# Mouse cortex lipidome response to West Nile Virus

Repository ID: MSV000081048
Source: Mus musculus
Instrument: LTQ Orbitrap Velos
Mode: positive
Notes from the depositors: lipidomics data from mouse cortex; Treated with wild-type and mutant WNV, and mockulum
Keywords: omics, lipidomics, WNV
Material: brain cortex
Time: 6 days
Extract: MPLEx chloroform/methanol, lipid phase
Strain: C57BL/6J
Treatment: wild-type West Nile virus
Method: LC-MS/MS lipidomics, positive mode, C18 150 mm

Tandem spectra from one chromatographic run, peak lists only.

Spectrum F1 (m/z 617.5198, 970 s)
1) 212.955,162
2) 341.209,156
3) 347.200,164
4) 483.297,253
5) 519.351,255
6) 521.276,152
7) 531.397,211
8) 573.225,180
9) 599.383,999
10) 600.486,258

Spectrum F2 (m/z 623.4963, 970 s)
1) 175.111,152
2) 184.073,999
3) 255.079,134
4) 337.024,67
5) 369.183,89
6) 393.085,232
7) 435.092,67
8) 476.802,61
9) 525.184,99
10) 567.188,125

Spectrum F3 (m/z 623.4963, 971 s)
1) 184.039,93
2) 435.358,37
3) 496.399,233
4) 505.513,88
5) 538.294,56
6) 562.318,64
7) 567.281,999
8) 569.312,42
9) 587.526,121
10) 605.484,397

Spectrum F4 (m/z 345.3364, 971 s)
1) 106.847,353
2) 108.044,498
3) 186.124,290
4) 211.145,328
5) 215.179,707
6) 250.233,319
7) 282.278,499
8) 309.225,327
9) 327.231,999
10) 328.261,504

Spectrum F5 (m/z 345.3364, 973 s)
1) 154.842,169
2) 206.035,172
3) 215.177,256
4) 243.271,237
5) 285.046,262
6) 291.279,260
7) 300.269,434
8) 327.159,999
9) 328.020,342
10) 328.730,268

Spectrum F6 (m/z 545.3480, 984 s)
1) 184.081,149
2) 220.927,119
3) 250.140,88
4) 318.359,214
5) 485.266,325
6) 500.389,186
7) 513.469,113
8) 526.413,170
9) 527.428,999
10) 528.462,112

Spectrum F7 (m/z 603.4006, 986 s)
1) 265.306,151
2) 339.271,106
3) 371.729,117
4) 518.271,124
5) 544.544,153
6) 545.408,999
7) 567.303,148
8) 585.268,525
9) 586.431,194
10) 594.449,163

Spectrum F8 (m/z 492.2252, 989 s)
1) 320.289,28
2) 362.349,24
3) 421.678,26
4) 429.372,26
5) 432.263,26
6) 447.156,999
7) 456.325,29
8) 473.517,85
9) 474.436,208
10) 475.334,95

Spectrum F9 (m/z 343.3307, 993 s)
1) 212.041,153
2) 213.051,226
3) 214.124,394
4) 243.139,139
5) 298.319,569
6) 311.131,79
7) 313.239,208
8) 315.349,999
9) 325.184,319
10) 326.224,218

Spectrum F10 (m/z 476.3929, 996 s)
1) 184.098,136
2) 198.998,228
3) 220.987,96
4) 340.281,309
5) 341.331,103
6) 395.158,91
7) 413.333,999
8) 431.390,725
9) 458.490,179
10) 459.268,420

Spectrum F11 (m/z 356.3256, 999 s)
1) 165.117,86
2) 267.999,144
3) 285.009,644
4) 286.009,999
5) 287.006,520
6) 297.937,83
7) 320.257,126

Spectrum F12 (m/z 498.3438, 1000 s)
1) 104.107,56
2) 105.110,16
3) 125.000,15
4) 184.073,999
5) 185.076,380
6) 186.077,312
7) 315.279,10
8) 480.334,28
9) 498.347,23

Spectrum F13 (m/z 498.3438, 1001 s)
1) 183.992,711
2) 185.001,337
3) 186.012,262
4) 478.314,43
5) 479.381,10
6) 480.342,999
7) 481.433,14

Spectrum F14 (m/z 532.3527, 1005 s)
1) 319.109,45
2) 375.171,999
3) 431.234,833
4) 487.296,289
5) 532.354,53

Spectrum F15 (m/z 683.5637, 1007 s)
1) 198.147,491
2) 228.087,317
3) 256.216,248
4) 280.292,726
5) 294.175,990
6) 296.347,428
7) 354.267,408
8) 589.645,389
9) 607.614,657
10) 625.644,999

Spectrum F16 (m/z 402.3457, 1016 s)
1) 85.002,72
2) 86.011,30
3) 239.199,56
4) 240.173,113
5) 241.254,38
6) 283.196,134
7) 341.250,167
8) 342.232,999
9) 343.243,723
10) 357.323,15

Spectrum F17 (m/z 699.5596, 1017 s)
1) 292.243,272
2) 296.185,311
3) 354.393,226
4) 388.191,199
5) 601.407,352
6) 623.525,198
7) 641.611,999
8) 654.290,271
9) 681.527,376
10) 682.394,322

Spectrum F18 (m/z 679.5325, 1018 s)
1) 133.085,65
2) 184.073,352
3) 185.076,60
4) 194.114,999
5) 220.130,280
6) 261.221,72
7) 282.130,138
8) 313.275,41
9) 320.253,50
10) 382.218,47

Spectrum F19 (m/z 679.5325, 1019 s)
1) 341.215,205
2) 380.395,244
3) 537.363,190
4) 538.219,258
5) 595.423,172
6) 621.538,238
7) 636.509,177
8) 643.625,229
9) 661.442,999
10) 662.471,698

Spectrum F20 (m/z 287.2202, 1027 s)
1) 97.005,53
2) 99.080,19
3) 111.020,20
4) 124.999,16
5) 135.020,16
6) 160.976,16
7) 177.067,999
8) 224.964,14

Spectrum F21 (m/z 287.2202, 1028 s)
1) 177.005,999
2) 177.993,44
3) 186.908,40
4) 191.196,45
5) 222.874,40
6) 225.047,77
7) 241.168,77
8) 256.257,72
9) 259.194,62
10) 269.204,326

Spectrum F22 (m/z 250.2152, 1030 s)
1) 99.025,341
2) 137.124,156
3) 164.970,140
4) 179.082,337
5) 193.182,578
6) 194.043,261
7) 207.161,254
8) 223.102,322
9) 232.165,999
10) 233.181,635

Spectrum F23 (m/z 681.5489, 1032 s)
1) 184.102,239
2) 276.166,199
3) 282.160,431
4) 294.174,999
5) 296.330,190
6) 328.274,174
7) 525.440,217
8) 605.464,829
9) 623.533,934
10) 663.345,319

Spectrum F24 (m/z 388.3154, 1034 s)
1) 137.976,103
2) 234.252,129
3) 276.335,130
4) 290.270,98
5) 332.175,224
6) 333.303,116
7) 334.159,89
8) 343.297,999
9) 370.177,608
10) 371.276,476

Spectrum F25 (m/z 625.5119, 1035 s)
1) 184.073,999
2) 185.077,170
3) 302.729,61
4) 323.924,57
5) 467.379,84
6) 554.041,61
7) 592.797,62
8) 607.500,108
9) 617.191,63
10) 618.258,61

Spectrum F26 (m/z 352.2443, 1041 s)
1) 150.081,103
2) 165.089,546
3) 192.146,103
4) 193.111,450
5) 194.068,999
6) 295.149,102
7) 306.214,689
8) 334.283,381
9) 335.351,198
10) 350.321,164

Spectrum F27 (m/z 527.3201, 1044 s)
1) 135.061,41
2) 191.095,521
3) 386.281,113
4) 398.109,482
5) 454.195,483
6) 464.377,29
7) 469.376,195
8) 484.234,74
9) 509.357,217
10) 510.277,999

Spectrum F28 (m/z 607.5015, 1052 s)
1) 184.046,612
2) 224.093,162
3) 257.102,139
4) 313.180,188
5) 466.507,149
6) 467.348,154
7) 484.372,133
8) 533.664,147
9) 589.424,999
10) 590.474,460

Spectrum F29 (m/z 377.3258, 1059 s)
1) 109.101,706
2) 133.085,892
3) 135.079,440
4) 148.989,398
5) 195.122,620
6) 222.085,477
7) 233.083,587
8) 321.030,480
9) 321.114,524
10) 360.296,999

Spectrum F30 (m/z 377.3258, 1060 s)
1) 124.111,112
2) 133.108,166
3) 170.082,200
4) 177.120,203
5) 195.069,674
6) 195.934,127
7) 289.712,94
8) 318.298,106
9) 321.276,309
10) 359.264,999

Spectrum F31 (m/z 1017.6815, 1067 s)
1) 104.107,192
2) 124.999,16
3) 184.073,999
4) 258.109,12
5) 478.328,45
6) 496.339,238
7) 504.343,14
8) 522.354,59

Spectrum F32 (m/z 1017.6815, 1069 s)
1) 478.297,152
2) 496.314,922
3) 504.363,113
4) 510.343,94
5) 521.700,41
6) 522.365,999
7) 523.285,20
8) 536.410,65
9) 625.438,439
10) 679.380,87

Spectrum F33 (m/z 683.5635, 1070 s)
1) 198.067,342
2) 202.078,261
3) 228.143,249
4) 256.116,392
5) 280.207,865
6) 294.242,750
7) 354.219,418
8) 386.308,294
9) 607.405,604
10) 625.581,999

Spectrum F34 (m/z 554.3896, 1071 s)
1) 413.246,999
2) 414.245,19
3) 491.262,15
4) 496.335,489
5) 509.452,29
6) 536.378,120
7) 537.363,37

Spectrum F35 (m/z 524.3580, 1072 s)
1) 104.107,49
2) 105.110,11
3) 125.000,55
4) 184.073,999
5) 185.077,343
6) 186.077,255

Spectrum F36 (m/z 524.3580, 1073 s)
1) 124.975,11
2) 183.976,707
3) 184.974,282
4) 185.972,213
5) 478.382,19
6) 479.449,14
7) 496.403,22
8) 504.343,33
9) 506.327,999
10) 507.215,12

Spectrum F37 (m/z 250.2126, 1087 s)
1) 108.014,111
2) 170.204,153
3) 171.171,70
4) 193.020,55
5) 194.951,208
6) 204.183,161
7) 232.047,999
8) 233.249,177

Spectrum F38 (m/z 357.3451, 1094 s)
1) 115.093,169
2) 132.950,128
3) 221.101,123
4) 227.039,287
5) 229.182,135
6) 268.953,696
7) 269.877,145
8) 280.301,948
9) 285.189,157
10) 339.270,999

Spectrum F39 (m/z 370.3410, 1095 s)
1) 106.086,45
2) 107.089,20
3) 116.968,339
4) 149.045,19
5) 195.035,999
6) 212.826,19
7) 268.950,39
8) 310.997,49
9) 322.785,19
10) 328.080,111

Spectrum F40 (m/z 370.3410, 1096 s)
1) 280.942,120
2) 282.060,310
3) 311.334,129
4) 325.040,798
5) 326.340,148
6) 327.260,334
7) 327.992,640
8) 352.250,979
9) 353.296,388
10) 370.335,999

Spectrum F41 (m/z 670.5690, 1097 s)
1) 406.300,281
2) 498.249,831
3) 529.468,449
4) 572.340,268
5) 610.416,432
6) 611.391,187
7) 614.249,198
8) 640.400,160
9) 652.360,999
10) 653.359,315

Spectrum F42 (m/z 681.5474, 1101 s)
1) 170.146,113
2) 210.141,141
3) 292.199,151
4) 354.277,113
5) 540.526,125
6) 583.523,132
7) 605.565,162
8) 623.510,999
9) 663.461,128
10) 664.500,124

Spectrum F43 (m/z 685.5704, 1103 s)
1) 149.044,178
2) 184.073,999
3) 221.085,246
4) 341.017,234
5) 342.017,201
6) 355.067,172
7) 356.068,169
8) 359.027,377
9) 360.028,407
10) 430.085,176

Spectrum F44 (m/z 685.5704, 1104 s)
1) 281.082,167
2) 294.273,233
3) 295.194,234
4) 296.233,190
5) 356.215,283
6) 429.035,386
7) 430.011,999
8) 609.451,163
9) 627.510,408
10) 667.401,193

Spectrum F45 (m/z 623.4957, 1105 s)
1) 184.073,999
2) 185.076,150
3) 191.105,55
4) 203.051,67
5) 265.007,119
6) 283.018,635
7) 341.303,301
8) 443.252,309
9) 461.270,66
10) 623.498,205

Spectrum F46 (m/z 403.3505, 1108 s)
1) 117.070,100
2) 123.143,29
3) 132.888,30
4) 181.981,35
5) 283.262,258
6) 284.266,999
7) 298.767,29
8) 298.789,33
9) 370.775,41

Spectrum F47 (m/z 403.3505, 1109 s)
1) 159.097,109
2) 211.167,286
3) 283.116,181
4) 284.216,388
5) 288.887,76
6) 337.294,200
7) 343.129,397
8) 367.259,304
9) 375.415,358
10) 385.307,999

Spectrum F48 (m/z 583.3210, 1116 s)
1) 97.101,35
2) 98.984,68
3) 109.101,68
4) 155.010,322
5) 167.979,288
6) 184.073,76
7) 314.274,51
8) 341.303,95
9) 437.202,999
10) 498.255,580

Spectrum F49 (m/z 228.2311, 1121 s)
1) 109.086,224
2) 169.126,140
3) 171.946,163
4) 210.141,999
5) 211.208,586

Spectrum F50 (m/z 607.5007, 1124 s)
1) 184.034,503
2) 185.032,106
3) 194.217,108
4) 313.261,78
5) 328.303,126
6) 466.504,188
7) 523.618,117
8) 551.456,230
9) 589.610,407
10) 607.508,999

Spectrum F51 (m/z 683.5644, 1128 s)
1) 172.069,231
2) 198.095,368
3) 210.097,224
4) 228.097,229
5) 280.226,519
6) 294.204,854
7) 296.232,232
8) 354.285,335
9) 607.448,427
10) 625.499,999

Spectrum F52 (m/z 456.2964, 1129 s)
1) 155.010,30
2) 184.073,38
3) 282.278,28
4) 284.282,40
5) 313.273,389
6) 314.276,254
7) 315.279,999
8) 361.167,18
9) 390.108,20
10) 397.250,28

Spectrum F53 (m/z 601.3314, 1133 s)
1) 414.346,477
2) 430.254,328
3) 455.469,336
4) 461.509,502
5) 474.284,406
6) 477.455,380
7) 546.283,347
8) 582.437,372
9) 583.580,582
10) 584.628,999

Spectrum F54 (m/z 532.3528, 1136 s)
1) 93.070,16
2) 104.107,24
3) 319.109,58
4) 375.171,999
5) 389.304,73
6) 390.307,65
7) 391.311,379
8) 431.234,701
9) 487.296,213
10) 532.351,28

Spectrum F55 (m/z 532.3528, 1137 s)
1) 304.301,115
2) 315.303,79
3) 390.075,63
4) 391.349,53
5) 431.268,237
6) 473.704,55
7) 487.415,999
8) 488.130,103
9) 514.331,96
10) 515.202,113

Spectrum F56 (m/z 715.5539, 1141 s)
1) 362.081,174
2) 465.527,225
3) 530.539,204
4) 617.703,271
5) 656.231,302
6) 657.582,593
7) 673.285,206
8) 697.371,333
9) 698.224,308
10) 715.563,999

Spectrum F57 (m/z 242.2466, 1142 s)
1) 102.077,235
2) 156.021,182
3) 172.062,172
4) 179.150,302
5) 188.068,178
6) 206.085,211
7) 210.245,149
8) 224.062,226
9) 225.004,229
10) 242.249,999

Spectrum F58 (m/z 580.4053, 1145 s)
1) 184.057,709
2) 239.151,941
3) 266.145,471
4) 408.461,235
5) 434.293,292
6) 455.915,634
7) 524.375,235
8) 525.169,999
9) 544.367,242
10) 562.397,802

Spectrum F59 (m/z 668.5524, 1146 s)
1) 355.109,231
2) 441.358,481
3) 476.463,335
4) 527.193,364
5) 529.879,249
6) 609.129,999
7) 609.964,495
8) 610.634,418
9) 626.457,304
10) 650.394,460

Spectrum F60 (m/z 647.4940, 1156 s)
1) 184.073,447
2) 194.114,145
3) 206.114,877
4) 220.130,500
5) 250.141,999
6) 280.151,869
7) 318.239,235
8) 320.255,209
9) 350.229,304
10) 647.495,539

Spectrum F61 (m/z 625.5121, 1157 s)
1) 184.073,999
2) 185.076,183
3) 279.230,62
4) 295.272,77
5) 465.373,46
6) 467.383,215
7) 507.415,106
8) 589.491,117
9) 607.501,239
10) 625.515,213

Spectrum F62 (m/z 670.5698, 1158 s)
1) 341.738,935
2) 419.379,617
3) 437.047,703
4) 460.115,905
5) 486.571,680
6) 487.314,560
7) 611.581,602
8) 612.427,999
9) 638.237,882
10) 652.454,749

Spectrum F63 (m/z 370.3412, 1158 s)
1) 106.086,94
2) 116.967,150
3) 189.963,44
4) 195.036,999
5) 215.962,46
6) 310.224,53
7) 310.990,80
8) 328.082,167
9) 328.230,92
10) 329.008,55

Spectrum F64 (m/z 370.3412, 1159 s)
1) 217.978,218
2) 282.085,446
3) 311.064,422
4) 325.186,230
5) 328.370,941
6) 329.199,583
7) 342.225,282
8) 352.248,999
9) 353.275,415
10) 368.032,238

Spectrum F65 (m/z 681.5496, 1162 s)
1) 475.185,308
2) 495.093,408
3) 557.510,317
4) 583.319,625
5) 584.512,396
6) 594.458,579
7) 621.209,415
8) 651.363,485
9) 663.284,999
10) 664.438,322

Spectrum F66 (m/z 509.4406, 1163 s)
1) 170.210,37
2) 230.178,35
3) 258.265,35
4) 321.221,41
5) 421.308,244
6) 422.357,999
7) 437.398,49
8) 453.138,316
9) 463.887,59
10) 491.326,390

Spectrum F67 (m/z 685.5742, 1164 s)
1) 282.297,154
2) 296.196,344
3) 298.288,166
4) 356.259,184
5) 429.032,245
6) 430.181,281
7) 591.420,157
8) 609.521,292
9) 626.502,248
10) 627.518,999

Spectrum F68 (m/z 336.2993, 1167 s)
1) 109.098,227
2) 195.977,333
3) 207.105,228
4) 238.188,621
5) 293.083,981
6) 295.181,999
7) 301.285,735
8) 308.309,272
9) 318.261,451
10) 319.313,950

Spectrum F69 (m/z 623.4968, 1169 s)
1) 184.073,908
2) 185.077,169
3) 203.052,158
4) 265.008,426
5) 283.018,991
6) 341.304,511
7) 443.252,999
8) 461.262,242
9) 605.304,127
10) 623.501,176

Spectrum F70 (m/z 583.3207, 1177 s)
1) 341.301,317
2) 399.332,68
3) 459.293,353
4) 460.296,89
5) 486.246,69
6) 537.432,144
7) 564.425,92
8) 565.370,999
9) 566.607,95
10) 583.328,748

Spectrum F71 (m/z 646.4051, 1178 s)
1) 184.001,999
2) 185.025,66
3) 194.120,47
4) 366.253,129
5) 446.472,41
6) 466.369,97
7) 476.397,54
8) 587.424,59
9) 588.356,41
10) 629.512,124

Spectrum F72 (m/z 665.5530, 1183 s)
1) 164.920,127
2) 180.099,440
3) 184.073,521
4) 194.114,999
5) 223.117,395
6) 224.124,123
7) 313.119,83
8) 336.249,105
9) 350.229,116
10) 352.245,313

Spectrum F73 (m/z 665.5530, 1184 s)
1) 227.175,80
2) 398.337,108
3) 414.278,80
4) 509.439,196
5) 562.184,82
6) 564.230,90
7) 589.618,112
8) 605.428,107
9) 648.627,296
10) 665.549,999

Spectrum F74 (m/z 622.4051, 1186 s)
1) 184.081,999
2) 282.971,411
3) 443.347,888
4) 463.186,576
5) 477.403,469
6) 505.134,398
7) 506.221,384
8) 510.133,326
9) 566.071,332
10) 574.142,360

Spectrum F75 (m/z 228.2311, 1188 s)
1) 114.097,137
2) 121.100,116
3) 126.066,94
4) 170.145,159
5) 182.021,109
6) 186.120,117
7) 192.178,78
8) 193.126,106
9) 210.202,763
10) 211.115,999

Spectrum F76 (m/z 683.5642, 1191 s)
1) 172.073,189
2) 210.070,173
3) 280.200,154
4) 294.199,589
5) 296.215,140
6) 316.159,140
7) 354.263,118
8) 607.519,129
9) 624.628,123
10) 625.525,999

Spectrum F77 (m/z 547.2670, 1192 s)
1) 340.358,148
2) 483.704,138
3) 491.273,999
4) 501.337,141
5) 503.399,147
6) 515.353,133
7) 528.605,490
8) 529.518,585
9) 530.413,546
10) 538.492,203

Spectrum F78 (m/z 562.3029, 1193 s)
1) 313.317,252
2) 421.417,384
3) 433.046,371
4) 501.183,164
5) 502.368,328
6) 504.279,458
7) 506.290,671
8) 517.503,191
9) 543.272,132
10) 544.482,999

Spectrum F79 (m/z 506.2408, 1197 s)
1) 123.045,259
2) 166.200,260
3) 437.065,706
4) 446.253,241
5) 447.301,410
6) 448.431,516
7) 456.985,245
8) 487.463,249
9) 488.338,999
10) 498.174,228

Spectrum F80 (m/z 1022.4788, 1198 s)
1) 672.329,549
2) 712.040,405
3) 757.471,425
4) 902.592,999
5) 917.420,477
6) 935.357,908
7) 936.434,459
8) 938.257,474
9) 1003.777,738
10) 1004.777,803

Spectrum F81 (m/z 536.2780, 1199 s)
1) 149.044,232
2) 184.073,316
3) 281.050,309
4) 299.061,338
5) 344.976,101
6) 378.093,261
7) 379.096,368
8) 415.035,101
9) 434.156,410
10) 435.158,999

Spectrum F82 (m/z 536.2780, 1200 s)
1) 281.086,64
2) 434.148,444
3) 435.149,999
4) 480.250,189
5) 490.571,70
6) 491.245,159
7) 495.157,89
8) 503.161,140
9) 518.265,108
10) 519.145,297

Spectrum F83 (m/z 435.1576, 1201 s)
1) 154.057,122
2) 171.104,276
3) 279.112,80
4) 281.065,116
5) 320.958,117
6) 322.013,111
7) 322.943,519
8) 378.088,270
9) 379.072,999
10) 418.372,311

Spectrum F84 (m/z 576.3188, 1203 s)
1) 91.054,14
2) 111.044,21
3) 119.085,999
4) 129.054,14
5) 133.064,155
6) 135.080,28
7) 157.100,10
8) 263.127,146
9) 397.202,13

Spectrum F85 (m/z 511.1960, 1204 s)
1) 104.107,44
2) 147.065,11
3) 184.073,110
4) 185.076,15
5) 323.033,10
6) 455.135,999
7) 493.348,11
8) 511.196,630

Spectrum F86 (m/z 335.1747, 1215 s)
1) 81.109,349
2) 123.004,348
3) 220.039,314
4) 243.167,698
5) 265.264,884
6) 271.286,274
7) 279.215,567
8) 279.906,315
9) 317.349,999
10) 318.250,289

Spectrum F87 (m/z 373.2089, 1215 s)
1) 113.062,35
2) 178.991,180
3) 187.062,219
4) 225.094,78
5) 254.765,61
6) 265.128,218
7) 275.701,42
8) 283.164,35
9) 313.190,104
10) 355.347,999

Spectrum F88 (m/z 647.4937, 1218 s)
1) 184.073,777
2) 194.114,52
3) 206.114,47
4) 280.151,638
5) 281.155,383
6) 318.240,69
7) 319.243,61
8) 350.229,73
9) 351.233,66
10) 647.495,999

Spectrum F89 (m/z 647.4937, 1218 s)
1) 184.075,696
2) 318.258,277
3) 343.039,245
4) 351.200,283
5) 463.188,999
6) 477.569,349
7) 493.372,264
8) 568.453,272
9) 605.405,351
10) 630.484,587

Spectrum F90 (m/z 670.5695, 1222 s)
1) 529.478,96
2) 572.404,93
3) 583.564,155
4) 585.175,86
5) 609.662,103
6) 610.441,103
7) 611.422,999
8) 627.725,126
9) 652.320,212
10) 653.440,125

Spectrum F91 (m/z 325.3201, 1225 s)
1) 197.202,66
2) 207.119,45
3) 217.051,45
4) 251.209,45
5) 253.271,459
6) 271.284,54
7) 280.241,999
8) 281.284,121
9) 307.265,146
10) 308.278,76

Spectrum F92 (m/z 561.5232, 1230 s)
1) 246.205,97
2) 264.164,159
3) 265.211,68
4) 280.199,593
5) 281.197,999
6) 282.281,645
7) 364.184,216
8) 365.304,370
9) 543.346,144
10) 544.420,86

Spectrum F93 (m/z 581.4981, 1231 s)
1) 182.819,36
2) 184.073,999
3) 185.077,262
4) 302.232,88
5) 313.274,75
6) 314.276,84
7) 320.242,166
8) 393.097,40
9) 422.323,49
10) 440.343,70

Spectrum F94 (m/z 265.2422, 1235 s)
1) 134.004,83
2) 135.104,107
3) 150.196,50
4) 151.134,70
5) 163.078,59
6) 164.155,41
7) 176.219,61
8) 208.191,42
9) 245.307,124
10) 247.176,999

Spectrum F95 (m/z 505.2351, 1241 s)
1) 237.892,212
2) 264.077,110
3) 267.315,92
4) 329.041,171
5) 333.168,114
6) 341.425,999
7) 378.325,224
8) 386.733,233
9) 419.479,118
10) 487.997,157

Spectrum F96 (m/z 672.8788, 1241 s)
1) 184.015,999
2) 489.367,76
3) 531.480,84
4) 574.546,235
5) 610.306,79
6) 612.353,82
7) 613.442,312
8) 614.582,81
9) 616.944,152
10) 654.465,481

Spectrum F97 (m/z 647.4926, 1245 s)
1) 194.115,157
2) 206.115,138
3) 220.130,178
4) 224.125,115
5) 250.141,91
6) 280.151,999
7) 318.240,151
8) 334.234,97
9) 350.229,156
10) 647.496,460

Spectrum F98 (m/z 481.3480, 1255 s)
1) 152.932,41
2) 310.277,87
3) 396.076,50
4) 409.283,111
5) 410.296,137
6) 421.215,999
7) 434.354,69
8) 438.339,66
9) 451.470,86
10) 463.441,109

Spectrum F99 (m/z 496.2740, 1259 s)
1) 104.107,435
2) 184.073,999
3) 217.073,10
4) 313.272,29
5) 440.316,32
6) 478.327,62

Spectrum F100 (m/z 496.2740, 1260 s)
1) 215.989,284
2) 336.112,244
3) 339.269,272
4) 369.122,354
5) 409.366,399
6) 439.390,340
7) 440.434,999
8) 466.025,246
9) 478.517,265
10) 479.584,413

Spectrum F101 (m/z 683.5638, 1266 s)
1) 245.184,142
2) 294.164,182
3) 418.235,125
4) 560.386,167
5) 585.462,203
6) 596.377,399
7) 625.481,999
8) 640.409,215
9) 647.459,152
10) 665.374,672

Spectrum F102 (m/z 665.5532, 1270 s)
1) 184.012,348
2) 324.900,328
3) 477.558,439
4) 524.496,318
5) 605.340,417
6) 607.459,839
7) 609.399,999
8) 622.586,792
9) 647.135,755
10) 648.395,375

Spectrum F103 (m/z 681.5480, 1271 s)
1) 184.048,367
2) 325.215,203
3) 540.385,313
4) 561.525,337
5) 583.630,208
6) 595.944,456
7) 623.921,165
8) 636.252,240
9) 649.570,161
10) 663.435,999

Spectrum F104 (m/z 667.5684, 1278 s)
1) 388.432,261
2) 401.203,236
3) 526.401,519
4) 547.442,429
5) 591.589,332
6) 609.507,386
7) 622.467,367
8) 648.506,235
9) 649.536,999
10) 650.401,364

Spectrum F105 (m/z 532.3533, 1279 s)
1) 391.273,60
2) 431.182,205
3) 432.154,15
4) 449.233,11
5) 469.171,21
6) 487.302,999
7) 488.562,19
8) 513.398,13
9) 514.370,41
10) 515.373,12

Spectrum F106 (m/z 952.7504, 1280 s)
1) 535.514,180
2) 565.546,162
3) 688.580,255
4) 767.610,316
5) 865.636,190
6) 867.665,203
7) 893.616,710
8) 894.546,260
9) 934.617,999
10) 935.597,204

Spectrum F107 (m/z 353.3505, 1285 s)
1) 254.111,108
2) 263.294,134
3) 265.220,154
4) 281.105,849
5) 282.266,103
6) 293.255,115
7) 295.010,84
8) 321.265,103
9) 335.333,999
10) 336.377,265

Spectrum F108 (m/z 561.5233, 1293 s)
1) 263.286,62
2) 264.198,66
3) 265.280,62
4) 280.211,494
5) 281.260,999
6) 282.229,533
7) 473.509,59
8) 543.331,74
9) 544.374,197
10) 553.183,63

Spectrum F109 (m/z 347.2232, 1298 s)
1) 142.150,33
2) 144.082,22
3) 170.140,126
4) 204.033,12
5) 206.001,337
6) 208.245,26
7) 264.112,418
8) 330.160,999
9) 331.208,26

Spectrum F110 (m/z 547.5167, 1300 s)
1) 95.085,19
2) 104.107,24
3) 146.981,999
4) 147.985,75
5) 184.073,22
6) 341.304,128
7) 342.307,457
8) 461.259,42
9) 487.278,95
10) 488.282,701

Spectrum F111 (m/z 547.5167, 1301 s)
1) 147.031,13
2) 340.245,14
3) 341.225,14
4) 487.334,188
5) 488.292,999
6) 489.395,17
7) 529.410,60
8) 530.521,22

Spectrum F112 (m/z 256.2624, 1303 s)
1) 65.972,419
2) 102.053,678
3) 128.087,351
4) 144.028,176
5) 185.165,485
6) 207.166,999
7) 214.070,510

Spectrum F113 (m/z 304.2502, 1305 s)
1) 187.101,104
2) 220.139,151
3) 224.205,117
4) 234.174,49
5) 245.092,103
6) 258.999,55
7) 268.151,186
8) 269.263,75
9) 286.230,219
10) 287.157,999

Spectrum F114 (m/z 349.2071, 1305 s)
1) 170.096,24
2) 206.073,8
3) 207.076,10
4) 208.070,76
5) 208.206,21
6) 265.154,25
7) 266.148,141
8) 331.201,26
9) 332.195,140
10) 349.211,999

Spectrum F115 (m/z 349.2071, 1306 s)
1) 170.121,168
2) 171.162,76
3) 206.029,92
4) 207.056,141
5) 207.993,341
6) 264.184,57
7) 265.192,136
8) 266.143,500
9) 331.176,493
10) 332.181,999

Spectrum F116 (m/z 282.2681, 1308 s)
1) 123.152,30
2) 142.170,20
3) 149.065,31
4) 170.191,28
5) 184.041,19
6) 198.120,25
7) 246.199,31
8) 247.268,525
9) 265.225,999
10) 266.153,20

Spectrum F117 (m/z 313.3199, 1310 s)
1) 83.073,116
2) 183.076,320
3) 205.077,146
4) 217.157,129
5) 239.228,454
6) 241.159,187
7) 257.163,207
8) 257.796,136
9) 279.190,144
10) 295.224,999

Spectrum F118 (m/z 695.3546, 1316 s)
1) 511.331,145
2) 555.428,273
3) 637.317,999
4) 638.503,861
5) 653.156,169
6) 660.684,187
7) 677.588,125
8) 678.451,829
9) 679.419,175
10) 687.990,154
